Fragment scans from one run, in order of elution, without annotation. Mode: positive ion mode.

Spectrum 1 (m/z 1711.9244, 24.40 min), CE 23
161.5048 24
165.5511 22
169.3218 24
180.6743 22
202.0781 100
206.9996 31
227.1978 32
278.3661 25
313.5610 23
566.3813 27
941.6935 30
998.8337 24

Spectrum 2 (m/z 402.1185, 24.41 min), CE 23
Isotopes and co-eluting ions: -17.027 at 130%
54.0753 29
93.0190 30
137.9283 27
202.0779 100
352.0464 34
354.6918 30

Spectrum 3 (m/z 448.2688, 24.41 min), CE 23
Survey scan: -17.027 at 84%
103.9183 15
124.1097 16
125.0299 17
126.0646 15
191.0551 15
202.0777 100
203.0816 21
241.2235 16
248.8034 17
258.1822 15
328.7710 18

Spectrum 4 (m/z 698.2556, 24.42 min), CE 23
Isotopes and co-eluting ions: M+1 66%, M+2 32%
89.9715 22
135.1714 22
196.1591 22
202.0778 100
221.0848 32
239.0950 47
274.9103 25
295.1030 63
304.3738 24
348.0836 23
369.1216 38
420.7667 22
441.8683 23
463.9429 25
488.6763 22
655.4009 21

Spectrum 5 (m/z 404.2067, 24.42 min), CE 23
83.0839 19
119.8623 19
129.8450 20
188.8120 23
202.0781 100
202.0891 20
378.1512 21

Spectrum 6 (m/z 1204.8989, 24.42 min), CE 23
143.6806 25
159.2844 20
177.9212 23
202.0781 100
234.3952 22
245.5317 20
619.5972 20

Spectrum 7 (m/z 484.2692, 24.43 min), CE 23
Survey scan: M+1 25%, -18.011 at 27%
54.9023 23
62.9985 19
64.0226 21
90.9345 21
202.0779 100
208.1949 21
247.2832 20
257.7774 21
275.7986 22
464.5368 20
471.5201 20
484.2765 35

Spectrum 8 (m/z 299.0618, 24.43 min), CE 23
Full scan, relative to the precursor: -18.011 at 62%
77.8945 22
163.1149 18
168.1060 18
202.0776 100
212.9865 18
225.1276 22
299.0617 40

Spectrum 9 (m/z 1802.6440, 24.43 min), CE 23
150.4113 21
202.0780 100
303.1154 20
545.5075 23
976.3112 21
1766.1261 23

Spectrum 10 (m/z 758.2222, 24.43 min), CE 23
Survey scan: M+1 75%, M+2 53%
80.9477 5
87.9877 4
149.0452 13
167.0555 9
202.0784 19
221.0849 14
225.0435 13
230.1865 4
239.0952 20
281.0509 27
295.1044 8
299.0615 100
341.0185 10
355.0694 37
359.0282 40
415.0370 39
429.0888 65
430.0873 4
489.0572 4
501.4505 5
503.1075 46
758.2253 7

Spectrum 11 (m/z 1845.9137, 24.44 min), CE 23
202.0778 100
218.4180 21
222.8666 24
226.4512 20
291.1830 28
301.1105 21
429.1934 21
568.3528 21
656.6225 25
724.4155 23
731.0085 20
825.8348 25
840.2152 19
987.4861 22
1200.5817 26
1410.7269 24

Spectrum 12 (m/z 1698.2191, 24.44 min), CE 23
157.0570 24
195.7566 24
202.0780 100
269.8318 24
364.5498 26
589.7034 25
620.9692 22
625.9698 24
773.7061 22
1078.4159 26
1291.4977 29
1387.1371 25

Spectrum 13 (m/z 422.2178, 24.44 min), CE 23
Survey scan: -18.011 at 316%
65.9602 19
194.7986 19
202.0775 100
286.0218 18
330.1654 19

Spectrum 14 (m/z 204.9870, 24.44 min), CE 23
50.0257 10
88.9782 11
124.8743 9
202.0772 47
204.9868 100

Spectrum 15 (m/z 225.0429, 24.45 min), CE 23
57.0874 18
60.0111 17
202.0777 100
225.0432 49

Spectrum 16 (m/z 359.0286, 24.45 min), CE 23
70.9591 18
135.0717 19
202.0776 100
232.1609 20
251.8911 19
320.9735 18

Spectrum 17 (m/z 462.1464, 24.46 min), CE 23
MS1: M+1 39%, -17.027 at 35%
50.0788 21
54.0465 23
70.0939 23
76.9574 22
107.1208 23
155.9637 25
185.0202 22
202.0778 100
203.0819 28
243.2221 23

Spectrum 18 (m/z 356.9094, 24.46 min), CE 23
63.0306 21
202.0779 100
203.0823 21
287.0072 46

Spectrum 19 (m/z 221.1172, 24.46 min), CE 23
51.9649 7
75.0361 7
75.0783 6
90.9765 38
139.0934 8
202.0775 35
221.1171 100

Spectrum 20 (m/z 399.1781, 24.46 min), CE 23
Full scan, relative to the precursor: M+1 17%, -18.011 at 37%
153.1786 3
155.8004 2
197.0756 2
202.0777 15
205.7586 3
252.1638 3
399.1778 100

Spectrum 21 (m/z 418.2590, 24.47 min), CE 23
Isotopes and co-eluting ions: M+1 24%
53.9506 20
177.0931 22
202.0777 100
208.2171 25
350.8914 33

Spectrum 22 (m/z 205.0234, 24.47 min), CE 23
74.0977 10
88.9782 20
202.0780 55
205.0232 100

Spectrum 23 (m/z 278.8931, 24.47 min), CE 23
78.9527 20
80.9476 19
150.9158 20
202.0777 100
267.1832 20

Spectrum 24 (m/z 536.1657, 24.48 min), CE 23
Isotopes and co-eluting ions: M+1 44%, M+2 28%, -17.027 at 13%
66.0207 23
70.8894 19
202.0778 100
203.0860 25
281.0493 25
299.0621 90
415.0359 28
503.1061 35

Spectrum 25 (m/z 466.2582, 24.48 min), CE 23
65.9258 26
93.0581 30
113.9357 31
151.9200 27
202.0777 100
257.0035 29
264.1926 27

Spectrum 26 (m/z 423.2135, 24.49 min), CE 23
58.9164 9
70.0173 10
87.0406 10
88.9782 9
202.0776 54
284.2327 12
313.9162 12
369.7227 10
423.2139 100

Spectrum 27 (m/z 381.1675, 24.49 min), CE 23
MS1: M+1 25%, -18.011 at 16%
63.0216 7
86.0651 6
134.1444 6
202.0779 28
312.8610 8
381.1672 100

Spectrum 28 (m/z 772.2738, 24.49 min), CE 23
80.9310 20
80.9478 26
132.0144 23
141.8290 20
202.0777 100
223.1570 25
369.1221 24
410.2999 20
411.3093 23
500.4641 24
593.2646 24
615.5888 22
659.4764 23

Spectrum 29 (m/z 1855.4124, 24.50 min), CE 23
153.9458 26
202.0782 100
211.9798 29
304.1030 27
355.5152 23
408.9412 27
421.4752 27
561.3283 27
1140.3492 25

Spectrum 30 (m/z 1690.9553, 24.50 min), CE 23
202.0777 100
207.4374 37
227.5658 29
610.4408 36

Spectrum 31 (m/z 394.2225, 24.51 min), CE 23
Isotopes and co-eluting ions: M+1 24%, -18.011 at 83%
63.8899 24
68.9032 27
202.0778 100
233.9045 22
290.0237 24
305.9714 24
356.6521 19
389.1079 23

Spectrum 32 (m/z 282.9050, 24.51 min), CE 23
50.9125 15
53.0033 18
105.8776 17
155.9912 17
202.0778 100
206.8170 16

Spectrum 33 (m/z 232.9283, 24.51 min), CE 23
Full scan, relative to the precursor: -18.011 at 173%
134.1479 29
139.1726 32
178.9732 31
193.8371 29
202.0781 100
203.0829 32

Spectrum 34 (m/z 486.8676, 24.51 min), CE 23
61.9275 19
63.0451 25
119.1345 22
202.0779 100
252.0107 23
366.1706 26
426.1734 22

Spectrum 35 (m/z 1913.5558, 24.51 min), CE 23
199.3124 22
202.0780 100
261.4682 17
274.1489 19
292.8407 19
477.0098 20
1728.4377 21
1781.8495 20

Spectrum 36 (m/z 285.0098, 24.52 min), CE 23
64.9307 16
202.0774 100
248.8020 19

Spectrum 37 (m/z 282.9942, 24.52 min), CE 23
157.9926 19
202.0782 100
232.0414 18

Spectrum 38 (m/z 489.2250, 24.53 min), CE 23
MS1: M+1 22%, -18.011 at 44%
86.9384 7
125.8730 8
154.9461 7
202.0777 28
284.1222 8
311.2603 7
391.0973 8
418.9973 9
489.2249 100

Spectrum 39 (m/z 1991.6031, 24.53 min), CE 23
175.3558 26
202.0780 100
239.0130 24
251.8629 23
258.4963 25
287.1023 23
298.5027 27
306.9899 25
736.0565 35
1680.2817 27

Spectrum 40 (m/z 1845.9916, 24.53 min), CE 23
183.1234 17
202.0774 100
340.9286 16
478.4248 20
558.8563 22
816.3923 20
1630.5863 23
1760.5190 23
1800.7888 23

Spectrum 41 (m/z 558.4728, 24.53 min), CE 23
59.9788 19
62.0902 20
121.1069 23
171.8725 23
202.0776 100
270.9261 23
334.4103 21
503.1149 22

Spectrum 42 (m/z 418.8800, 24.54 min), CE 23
81.9695 19
88.1002 19
98.0986 18
195.0291 20
202.0773 100
287.7677 21
322.1817 17

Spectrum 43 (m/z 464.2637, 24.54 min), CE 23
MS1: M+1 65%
72.8753 14
75.0768 15
152.1047 12
154.9820 14
161.1124 17
202.0777 100
277.9242 13

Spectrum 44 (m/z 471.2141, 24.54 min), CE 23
54.0448 15
202.0772 100
234.1003 17
234.9715 15
281.1513 17
347.8701 16
387.7535 17
471.2132 84

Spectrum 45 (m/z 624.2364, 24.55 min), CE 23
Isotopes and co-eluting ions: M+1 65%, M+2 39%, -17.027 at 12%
113.0230 30
202.0781 100
233.1209 30
295.1035 67
369.1225 37
520.6166 32

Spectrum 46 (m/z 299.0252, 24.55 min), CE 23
60.0788 28
61.9620 29
95.9387 33
108.9055 27
152.0696 25
202.0779 100

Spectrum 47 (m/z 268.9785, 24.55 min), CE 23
62.5441 25
65.4601 22
77.3089 26
120.2367 22
165.9696 27
202.0778 100

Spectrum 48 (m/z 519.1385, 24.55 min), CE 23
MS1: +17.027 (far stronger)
61.0521 22
63.0483 26
77.9690 27
162.9879 23
189.1995 25
202.0778 100
253.7888 23
299.0611 31
299.3076 25
434.9816 24

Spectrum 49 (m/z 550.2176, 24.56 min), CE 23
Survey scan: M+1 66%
109.9307 22
194.7821 23
202.0780 100
526.0568 22
543.8151 19

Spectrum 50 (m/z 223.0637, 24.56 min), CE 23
64.9326 15
83.1071 15
190.7888 15
202.0778 64
223.0640 100

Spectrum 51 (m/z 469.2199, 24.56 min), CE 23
57.9585 23
76.8901 21
98.0995 22
116.0285 23
180.0555 22
202.0779 90
429.6594 22
469.2204 100

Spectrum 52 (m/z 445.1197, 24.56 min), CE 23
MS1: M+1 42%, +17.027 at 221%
88.9781 18
112.8839 19
171.9062 17
179.8649 17
202.0775 100
222.8262 19
235.8342 18
359.0283 43

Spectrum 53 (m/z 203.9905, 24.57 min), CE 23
66.0033 13
174.8791 12
202.0781 46
203.9905 100

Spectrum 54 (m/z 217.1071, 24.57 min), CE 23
155.0703 36
192.7807 18
202.0774 100
217.1068 68

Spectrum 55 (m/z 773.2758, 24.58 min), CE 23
107.9668 25
173.0047 21
202.0784 100
236.8009 20
472.8633 28
494.8415 20
575.3218 25
754.0901 28

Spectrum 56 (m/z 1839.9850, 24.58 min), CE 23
154.1699 24
191.5974 22
202.0777 100
216.4584 19
245.7679 19
279.8791 22
369.4660 19
594.1065 18
662.5202 19
1725.9370 27
1793.6709 22

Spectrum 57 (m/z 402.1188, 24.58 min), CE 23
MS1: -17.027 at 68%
52.9748 19
202.0776 100
204.0274 24
285.1111 23

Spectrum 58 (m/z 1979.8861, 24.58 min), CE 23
202.0779 100
230.0629 21
362.8075 21
457.4878 20
539.8839 17
676.5321 19
842.4141 17

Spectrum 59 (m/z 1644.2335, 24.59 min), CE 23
169.4368 24
173.7231 21
184.9280 23
190.3359 23
195.0209 24
202.0785 100
213.0725 24
220.3715 29
226.5471 23
370.8423 23
628.1013 25
757.2907 27
1277.7782 28

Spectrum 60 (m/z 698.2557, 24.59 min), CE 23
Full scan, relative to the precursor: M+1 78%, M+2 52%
111.8664 23
127.8346 24
189.0926 22
202.0778 100
239.0953 52
295.1033 54
327.1999 22
369.1210 43
429.8358 23
580.9634 23
599.1992 23
689.3726 22

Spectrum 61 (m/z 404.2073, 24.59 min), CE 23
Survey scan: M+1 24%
56.0250 26
58.0883 26
174.8583 25
202.0777 100

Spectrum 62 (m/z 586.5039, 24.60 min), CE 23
75.9934 21
92.0379 22
132.1474 21
144.1138 24
146.9146 22
155.8624 24
202.0775 100
202.0888 24
242.8150 24
317.1141 21
333.0914 24
503.5002 25

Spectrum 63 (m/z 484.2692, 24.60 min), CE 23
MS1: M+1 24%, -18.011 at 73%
129.0713 18
176.0628 18
202.0773 100
484.2745 42

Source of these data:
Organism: Homo sapiens
MS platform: Thermo Orbitrap Exploris 240
Preparation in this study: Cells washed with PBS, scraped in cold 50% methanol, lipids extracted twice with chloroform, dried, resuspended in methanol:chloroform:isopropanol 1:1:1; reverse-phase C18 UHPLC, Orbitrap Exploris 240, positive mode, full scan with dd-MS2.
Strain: HFF-hTERT fibroblasts
Material: cultured fibroblast cells
Time: 24 hours post infection
Treatment: HCMV infection (TB40/E-GFP)
Sample: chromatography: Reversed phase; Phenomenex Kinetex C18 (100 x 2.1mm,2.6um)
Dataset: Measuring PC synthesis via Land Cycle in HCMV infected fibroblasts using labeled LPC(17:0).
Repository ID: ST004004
